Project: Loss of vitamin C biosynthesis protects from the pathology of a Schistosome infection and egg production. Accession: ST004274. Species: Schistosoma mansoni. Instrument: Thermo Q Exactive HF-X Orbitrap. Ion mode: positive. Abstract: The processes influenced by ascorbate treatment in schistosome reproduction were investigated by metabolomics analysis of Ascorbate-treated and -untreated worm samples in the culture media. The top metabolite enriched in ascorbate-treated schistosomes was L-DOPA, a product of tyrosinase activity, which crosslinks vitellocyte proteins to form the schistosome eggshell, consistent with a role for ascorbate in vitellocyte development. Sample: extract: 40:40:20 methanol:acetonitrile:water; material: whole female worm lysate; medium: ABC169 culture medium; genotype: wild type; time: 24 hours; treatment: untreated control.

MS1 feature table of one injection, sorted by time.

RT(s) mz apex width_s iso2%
522 314.074 4.0e5 7 -
522 247.139 2.9e5 11 -
522 88.021 2.7e5 24 -
522 130.086 1.8e5 17 -
522 963.362 1.6e5 23 -
522 258.144 1.5e5 7 -
522 272.017 1.5e5 33 -
522 487.164 1.4e5 13 -
522 173.092 9.8e4 13 -
522 405.198 7.9e4 22 -
523 276.154 2.2e6 11 -
523 232.140 1.1e6 9 -
523 349.102 3.0e5 14 -
523 156.071 2.3e5 9 -
523 546.238 1.5e5 9 -
523 110.073 1.4e5 6 -
523 568.220 1.1e5 9 -
523 139.050 9.5e4 5 -
524 144.047 5.1e5 26 -
524 156.081 4.9e5 15 -
524 675.214 1.4e5 7 -
524 888.565 1.3e5 7 -
524 318.176 1.1e5 10 -
524 213.123 1.1e5 17 -
524 118.110 1.0e5 33 -
524 129.102 9.8e4 6 -
524 505.009 7.7e4 5 -
524 636.450 7.4e4 6 -
525 331.053 1.8e5 29 -
525 173.020 1.6e5 16 -
525 963.464 1.2e5 15 -
525 278.994 1.1e5 10 -
525 349.072 9.5e4 6 -
525 963.567 9.5e4 17 -
526 582.059 3.7e5 15 -
526 187.071 2.0e5 8 -
526 212.089 1.8e5 23 -
526 320.020 1.8e5 15 -
526 198.087 1.6e5 6 -
526 267.097 1.6e5 8 -
526 284.052 1.4e5 11 -
527 122.071 1.9e6 29 -
527 376.170 5.1e5 11 -
527 212.100 3.9e5 35 -
527 456.161 2.6e5 14 -
527 963.163 2.4e5 8 -
527 120.044 2.0e5 7 -
527 339.113 1.7e5 8 -
527 459.207 1.7e5 10 -
527 295.149 1.5e5 16 -
527 598.032 1.5e5 18 -
527 113.107 1.1e5 58 -
527 333.168 6.6e4 18 -
529 221.076 2.9e5 26 -
529 155.081 8.3e4 15 -
529 143.081 7.9e4 7 -
530 278.097 1.6e5 8 -
531 335.073 2.4e6 9 -
531 357.055 2.9e5 8 -
531 316.082 2.1e5 32 -
531 175.082 1.1e5 11 -
532 689.208 1.8e5 23 -
532 347.024 9.6e4 10 -
532 95.085 9.4e4 31 -
532 116.094 7.8e4 23 -
533 217.081 5.2e5 7 -
533 875.877 1.8e5 14 -
533 236.095 1.3e5 6 -
533 951.157 1.0e5 8 -
533 310.112 7.1e4 13 -
533 156.066 6.8e4 15 -
533 194.154 6.3e4 6 -
534 315.079 2.1e6 31 -
534 324.058 1.0e6 9 -
534 447.066 1.0e6 11 -
534 112.050 9.9e5 9 -
534 325.042 6.0e5 9 -
534 337.171 5.9e5 13 -
534 248.087 5.2e5 16 -
534 415.136 2.2e5 9 -
534 305.108 1.3e5 11 -
534 487.213 1.3e5 6 -
534 167.081 1.1e5 53 -
534 994.839 9.5e4 7 -
534 202.107 7.8e4 21 -
534 123.080 7.0e4 11 -
534 90.071 6.6e4 9 -
535 346.040 2.8e5 10 -
537 355.010 1.1e5 9 -
537 72.044 7.6e4 9 -
538 994.507 1.4e5 7 -
538 127.050 1.0e5 7 -
538 279.093 8.3e4 18 -
538 140.002 8.1e4 18 -
538 875.603 7.3e4 11 -
539 630.068 5.5e5 16 -
539 411.159 3.3e5 10 -
539 376.145 3.2e5 13 -
539 244.092 3.1e5 10 -
539 426.990 3.0e5 14 -
539 464.233 2.6e5 14 -
539 405.008 2.5e5 10 -
539 620.097 2.2e5 9 -
539 652.050 1.9e5 14 -
539 212.152 1.5e5 57 -
539 646.042 1.4e5 24 -
539 668.023 1.3e5 14 -
539 381.149 1.2e5 14 -
539 193.133 1.2e5 27 -
539 705.183 8.3e4 19 -
539 82.065 8.3e4 18 -
540 608.086 1.8e6 13 -
540 209.128 3.5e5 35 -
540 492.239 2.0e5 16 -
540 347.166 1.8e5 16 -
540 350.014 1.4e5 8 -
540 465.181 1.2e5 23 -
540 156.041 9.1e4 14 -
541 98.060 1.6e5 22 -
541 108.044 1.3e5 14 -
541 123.080 6.9e4 14 -
542 144.065 6.8e5 13 -
542 768.120 2.3e5 17 -
542 684.253 2.0e5 23 -
542 625.113 1.6e5 9 -
542 438.170 1.2e5 13 -
542 205.118 1.0e5 7 -
544 138.055 1.8e6 11 -
544 186.076 1.6e6 10 -
544 342.138 6.1e5 13 -
544 96.044 5.8e5 17 -
544 126.055 4.3e5 25 -
544 346.125 3.6e5 11 -
544 338.075 1.5e5 9 -
544 81.033 1.2e5 32 -
544 425.043 8.7e4 17 -
544 176.961 8.6e4 16 -
544 75.100 7.3e4 11 -
545 451.165 2.6e5 9 -
545 168.065 1.3e5 21 -
545 130.159 8.5e4 8 -
545 203.006 7.6e4 6 -
545 284.221 7.5e4 10 -
546 132.065 2.6e5 23 -
546 100.021 8.2e4 15 -
547 213.098 2.6e6 21 -
547 214.090 1.0e6 24 -
547 212.089 4.8e5 8 -
547 160.060 3.2e5 15 -
547 963.263 2.5e5 9 -
547 212.037 2.5e5 17 -
547 397.143 2.4e5 13 -
547 994.505 1.4e5 32 -
547 310.200 1.3e5 41 -
547 170.128 1.1e5 15 -
547 193.001 1.1e5 21 -
547 182.081 9.9e4 36 -
547 194.154 9.8e4 10 -
547 466.995 8.9e4 18 -
547 212.085 8.9e4 16 -
548 291.129 1.4e6 8 -
548 97.028 6.9e5 24 -
548 212.153 1.9e5 25 -
548 100.075 1.5e5 58 -
548 225.381 1.2e5 25 -
548 89.079 1.2e5 52 -
548 371.035 1.1e5 9 -
548 125.107 1.1e5 61 -
548 114.073 9.4e4 37 -
548 567.968 9.0e4 8 -
548 168.068 8.9e4 26 -
548 215.102 8.3e4 6 -
548 782.567 7.1e4 18 -
548 950.597 5.8e4 8 -
549 136.061 1.5e6 18 -
549 192.032 9.5e5 10 -
549 98.984 7.6e5 10 -
549 137.045 5.4e5 10 -
549 349.053 5.2e5 13 -
549 639.122 4.6e5 10 -
549 261.036 3.0e5 17 -
549 278.063 2.9e5 10 -
549 134.117 2.6e5 19 -
549 194.084 2.4e5 14 -
549 140.010 2.2e5 10 -
549 107.007 1.7e5 11 -
549 362.129 1.3e5 15 -
549 319.160 1.1e5 14 -
549 107.009 1.0e5 10 -
549 166.049 9.7e4 14 -
549 547.982 8.5e4 9 -
549 313.175 7.8e4 45 -
549 148.096 5.7e4 19 -
550 855.064 1.0e6 9 -
550 465.991 7.9e5 14 -
550 471.998 3.3e5 11 -
550 506.012 2.7e5 10 -
550 146.027 2.4e5 10 -
550 875.694 1.7e5 14 -
550 216.122 1.3e5 21 -
